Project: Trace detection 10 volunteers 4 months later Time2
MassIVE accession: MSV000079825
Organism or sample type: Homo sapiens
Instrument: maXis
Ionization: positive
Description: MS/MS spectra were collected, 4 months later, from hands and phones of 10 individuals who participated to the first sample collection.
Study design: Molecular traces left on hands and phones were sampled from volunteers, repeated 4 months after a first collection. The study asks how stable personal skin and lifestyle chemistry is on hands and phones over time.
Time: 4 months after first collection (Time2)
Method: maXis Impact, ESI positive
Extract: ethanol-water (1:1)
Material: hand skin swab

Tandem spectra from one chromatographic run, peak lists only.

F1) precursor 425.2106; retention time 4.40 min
m/z Abundance
179.0608 27
181.1119 29
209.1163 39
247.1205 27
274.1063 31
326.9283 29
333.1528 33
405.1481 27
423.2351 51
423.2450 100

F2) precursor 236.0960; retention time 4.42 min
m/z Abundance
115.0768 9
133.0430 10
160.0648 9
165.0628 9
184.0769 9
187.0659 10
210.1161 9
226.1300 9
227.0626 18
236.0982 100

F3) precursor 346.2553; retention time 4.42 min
m/z Abundance
137.1292 32
170.0892 23
207.1122 28
217.1937 30
235.2060 39
271.2208 35
310.2376 38
328.2469 100
329.2540 33
336.1834 24

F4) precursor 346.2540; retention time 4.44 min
m/z Abundance
97.1005 50
126.8384 52
151.1446 49
250.0918 49
264.2452 54
267.1877 53
305.9506 49
309.2107 55
310.2318 71
328.2447 100

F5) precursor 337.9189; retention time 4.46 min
m/z Abundance
95.0852 50
141.0971 28
211.0922 24
213.0340 26
304.9802 27
307.1320 30
310.1284 31
319.1995 30
322.2486 25
337.9221 100

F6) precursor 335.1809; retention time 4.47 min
m/z Abundance
107.0510 100
137.0555 76
192.0941 96
254.1114 86
255.1054 85
256.0854 84
263.1981 82
293.1310 93
297.1930 80
333.1602 78

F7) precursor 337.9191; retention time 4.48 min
m/z Abundance
93.0719 14
128.0089 12
157.1219 13
251.1128 12
267.1684 12
287.1579 12
315.9385 12
336.1823 17
336.2487 13
337.9207 100

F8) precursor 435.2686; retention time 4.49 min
m/z Abundance
191.1064 8
227.1286 16
245.1368 9
307.1898 9
415.2370 9
417.2312 9
417.2640 9
433.2144 10
433.2620 15
435.2699 100

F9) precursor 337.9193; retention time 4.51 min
m/z Abundance
127.0753 15
135.1193 12
199.0773 13
207.1293 12
211.1009 13
211.1356 12
263.1562 12
276.1561 13
320.1621 12
337.9211 100

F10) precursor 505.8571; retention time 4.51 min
m/z Abundance
156.0664 21
187.0319 21
190.9445 14
206.9433 25
250.9687 39
314.9323 100
316.9291 55
503.2804 18
503.8663 39
505.8623 26

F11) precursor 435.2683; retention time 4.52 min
m/z Abundance
208.1100 9
212.0939 9
225.1104 10
227.1262 11
231.2160 9
245.1413 10
331.7279 9
415.2371 9
433.2623 24
435.2696 100

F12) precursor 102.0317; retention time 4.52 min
m/z Abundance
79.0158 37
84.9565 13
88.0223 100
88.0794 3
91.0263 20
96.8713 21
97.0281 40
100.0342 20

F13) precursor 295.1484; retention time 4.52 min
m/z Abundance
107.0489 100
109.0652 16
133.0636 16
159.0784 9
165.0909 14
193.1272 8
253.0023 8
273.0757 9
293.1700 11
295.1513 75

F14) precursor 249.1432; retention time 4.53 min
m/z Abundance
140.8324 13
151.1103 11
173.0844 16
205.1375 11
227.0939 14
228.0281 12
228.0887 14
229.1233 14
240.1563 14
249.1455 100

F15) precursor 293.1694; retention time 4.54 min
m/z Abundance
157.0191 75
159.1235 94
171.1001 100
218.0801 73
237.0842 73
242.0219 100
262.1078 82
269.1072 72
273.1577 77
275.1282 72

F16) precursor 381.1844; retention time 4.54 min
m/z Abundance
181.0786 21
226.1027 21
231.1280 21
323.1924 23
337.1909 31
356.1431 21
374.6652 21
379.1776 34
379.2119 37
381.1842 100

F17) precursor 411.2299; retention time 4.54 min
m/z Abundance
135.0752 80
207.0747 78
233.1567 81
269.1203 78
309.1686 74
393.2334 98
398.1514 75
409.2344 76
409.2448 100
409.2762 91

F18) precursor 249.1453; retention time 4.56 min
m/z Abundance
143.1114 19
149.0113 20
154.9362 24
169.0317 22
182.0880 18
206.9918 23
218.1184 18
232.0762 17
245.0690 17
249.1446 100

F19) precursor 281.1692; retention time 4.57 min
m/z Abundance
89.0740 47
105.0731 47
167.1172 47
189.1248 53
198.0424 46
248.0848 44
259.1552 51
262.1821 51
263.1194 48
281.1716 100

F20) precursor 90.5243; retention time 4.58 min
m/z Abundance
77.9930 32
79.0155 100
87.0030 30
88.0215 55

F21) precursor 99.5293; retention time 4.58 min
m/z Abundance
77.9966 41
79.0152 42
82.0610 36
88.0221 100
90.0024 49
91.0229 51
96.0093 37
97.0272 54

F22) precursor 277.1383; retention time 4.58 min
m/z Abundance
125.0916 12
155.1170 13
194.0713 13
224.0932 13
235.1148 18
237.1179 14
237.1485 12
256.1139 13
257.0384 13
277.1415 100

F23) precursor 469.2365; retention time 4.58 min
m/z Abundance
133.0818 15
205.1118 14
245.1470 14
249.1107 12
267.1184 12
281.1379 12
360.1581 13
467.2490 12
467.2668 15
469.2402 100

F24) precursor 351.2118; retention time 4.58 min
m/z Abundance
126.0550 35
141.0852 33
153.1302 33
167.1068 32
204.8867 32
205.0491 53
227.0554 37
335.2083 32
349.1846 52
351.2079 100

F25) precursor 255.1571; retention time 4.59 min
m/z Abundance
139.1064 40
144.9912 47
149.0136 44
161.0624 42
195.1377 75
196.1346 42
211.1007 44
235.1239 47
245.1156 52
255.1567 100

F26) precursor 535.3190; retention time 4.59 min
m/z Abundance
249.1453 38
294.1164 26
317.1515 26
351.1988 27
419.2408 37
435.2651 27
519.2612 26
533.2670 73
533.3088 71
535.3149 100

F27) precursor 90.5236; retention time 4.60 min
m/z Abundance
79.0158 67
88.0240 100

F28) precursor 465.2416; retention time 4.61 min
m/z Abundance
109.0245 12
164.0720 12
291.1681 15
363.2089 13
391.1535 14
463.2354 29
463.2525 18
463.2905 19
463.2998 14
465.2456 100

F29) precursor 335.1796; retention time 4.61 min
m/z Abundance
132.0575 25
177.0978 24
222.0926 24
226.1148 28
239.1634 25
243.0914 27
273.0953 26
277.1371 27
318.2099 23
335.1833 100

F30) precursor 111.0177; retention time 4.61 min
m/z Abundance
88.0027 100
88.0196 71
92.0417 39
97.0064 64
97.0280 79
99.0102 61
100.0586 24
101.0125 47
102.0292 54
104.9732 58

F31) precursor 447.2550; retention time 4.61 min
m/z Abundance
140.0777 48
184.0726 46
185.1326 48
193.1077 54
207.2094 48
241.1404 100
245.1392 63
305.1714 46
383.0987 46
445.2570 47

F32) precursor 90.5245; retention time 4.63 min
m/z Abundance
79.0159 100
79.0461 18
88.0048 21
88.0224 27

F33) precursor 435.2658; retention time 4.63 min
m/z Abundance
125.0941 12
227.1219 8
230.1161 9
377.2322 11
415.2679 9
417.2564 11
418.2600 10
433.2148 12
433.2541 21
435.2708 100

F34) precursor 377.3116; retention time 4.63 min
m/z Abundance
99.0798 21
121.1019 21
154.0657 23
156.0906 22
217.1352 21
219.1759 44
248.1667 21
321.2480 100
337.9207 22
367.6991 21

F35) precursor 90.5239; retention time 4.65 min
m/z Abundance
79.0163 100
79.4767 10
79.5158 23
88.0217 100
88.5266 27
89.0197 30
90.5247 27

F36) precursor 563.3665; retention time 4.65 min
m/z Abundance
110.0371 5
235.1308 7
335.2104 7
346.2102 6
447.2815 7
505.3100 6
508.3452 6
561.2870 9
561.3388 16
563.3721 100

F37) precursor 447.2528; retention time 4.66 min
m/z Abundance
139.1111 33
156.0744 32
227.1283 100
241.1439 31
245.1428 23
259.1498 30
411.2330 63
429.2498 56
430.2537 29
445.2252 34

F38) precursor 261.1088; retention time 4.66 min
m/z Abundance
149.0603 22
183.1777 24
197.0303 29
211.1563 24
220.0721 24
224.1177 23
225.0393 28
243.1133 20
243.1696 20
261.1115 100

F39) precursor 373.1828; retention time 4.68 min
m/z Abundance
111.0408 35
113.0639 15
129.0602 17
155.0685 48
173.0811 100
241.2305 16
243.1042 17
316.1582 17
324.6796 15
373.1867 71

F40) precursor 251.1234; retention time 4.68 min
m/z Abundance
115.0427 52
139.9814 45
143.1045 44
178.0582 48
190.8936 44
191.1226 100
197.0078 44
200.1334 70
209.1327 45
233.1498 51

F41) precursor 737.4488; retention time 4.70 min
m/z Abundance
126.0508 9
240.2314 31
241.2340 7
262.2114 9
307.2730 13
308.2659 5
343.2956 20
365.2759 100
366.2830 29
367.2843 6

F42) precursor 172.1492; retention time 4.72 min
m/z Abundance
79.0689 14
101.0805 13
114.0900 12
128.1078 39
129.0965 12
142.1191 24
143.1161 12
148.9821 14
150.0115 13
172.1513 100

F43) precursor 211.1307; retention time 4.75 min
m/z Abundance
81.0670 23
133.0965 37
149.0986 24
175.1127 23
190.1048 25
193.1222 100
200.1273 23
200.2053 23
209.1382 41
211.1282 95

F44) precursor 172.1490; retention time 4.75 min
m/z Abundance
113.1317 60
114.0881 40
115.1001 29
127.1097 29
132.0010 77
135.0729 25
150.0113 73
155.1096 30
161.0675 31
172.1503 100

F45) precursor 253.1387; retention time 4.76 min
m/z Abundance
97.0712 21
121.0995 17
123.0456 16
151.1423 15
163.1506 17
179.1025 18
185.0677 21
209.1507 19
221.0707 15
253.1405 100

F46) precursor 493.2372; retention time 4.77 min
m/z Abundance
155.0652 15
223.1767 16
249.1162 46
305.1299 17
308.1479 14
425.1322 18
491.2388 19
491.2871 21
491.3405 17
493.2397 100

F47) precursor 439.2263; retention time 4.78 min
m/z Abundance
97.0634 16
143.0948 14
191.1189 15
246.1389 14
285.2119 14
338.3018 16
419.1962 14
429.7421 14
437.2448 30
439.2306 100

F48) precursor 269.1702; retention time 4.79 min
m/z Abundance
85.0613 24
97.9933 40
99.0799 24
127.0832 24
137.0559 28
223.1362 55
228.0980 25
233.1179 35
249.1061 26
269.1718 100

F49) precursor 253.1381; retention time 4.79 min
m/z Abundance
113.0556 31
123.0746 23
155.0606 29
193.1138 32
198.0038 26
200.1322 38
213.1362 23
230.2009 24
232.1041 29
253.1414 100

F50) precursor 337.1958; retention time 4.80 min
m/z Abundance
79.0533 20
156.0783 22
182.0751 22
189.1271 21
207.0926 25
253.1106 21
283.2095 21
317.1466 24
335.2220 24
337.1988 100

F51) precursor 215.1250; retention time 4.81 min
m/z Abundance
105.0537 100
126.9866 20
158.0261 19
169.1556 40
176.1038 23
186.1092 18
197.1503 21
199.1394 22
203.1031 22
205.0782 19

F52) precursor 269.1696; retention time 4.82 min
m/z Abundance
127.0741 79
155.1050 80
209.0854 97
215.1748 77
233.1116 84
238.0971 92
240.2311 100
241.1348 77
242.1031 92
250.1134 77

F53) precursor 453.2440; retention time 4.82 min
m/z Abundance
79.0727 15
123.0402 18
193.0832 15
195.0990 22
209.1217 18
282.1452 16
374.1693 25
451.2239 24
451.2713 29
453.2452 100

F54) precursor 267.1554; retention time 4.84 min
m/z Abundance
137.0602 40
149.1304 31
163.0565 36
204.1042 38
205.0208 29
225.1223 33
235.1028 33
245.1157 39
257.1088 32
267.1555 100

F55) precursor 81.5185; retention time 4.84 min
m/z Abundance
77.9527 16
79.0168 100

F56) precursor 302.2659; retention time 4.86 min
m/z Abundance
195.0876 19
236.2345 56
264.2322 28
266.2480 100
267.2486 61
273.1087 20
277.1990 22
284.2600 46
285.2620 25
295.1041 20

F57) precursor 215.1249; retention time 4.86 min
m/z Abundance
105.0553 100
117.9641 26
128.9723 30
152.0588 51
157.0243 43
174.8065 52
190.0886 59
197.1026 36
198.1854 38
205.0893 28

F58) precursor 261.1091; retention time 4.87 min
m/z Abundance
181.1306 49
217.0940 33
235.1151 37
237.1274 29
240.0972 34
241.0974 29
243.1231 37
249.1362 34
251.1287 35
261.1118 100

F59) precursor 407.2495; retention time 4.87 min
m/z Abundance
139.0539 30
181.0824 30
197.0691 29
203.0991 35
274.1128 30
281.1228 31
349.1621 33
389.2079 32
405.2454 36
407.2436 100

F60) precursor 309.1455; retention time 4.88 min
m/z Abundance
137.0560 11
147.0429 13
162.0670 24
201.0904 13
207.0831 14
238.2198 11
255.1007 13
267.1130 15
291.2023 15
309.1491 100
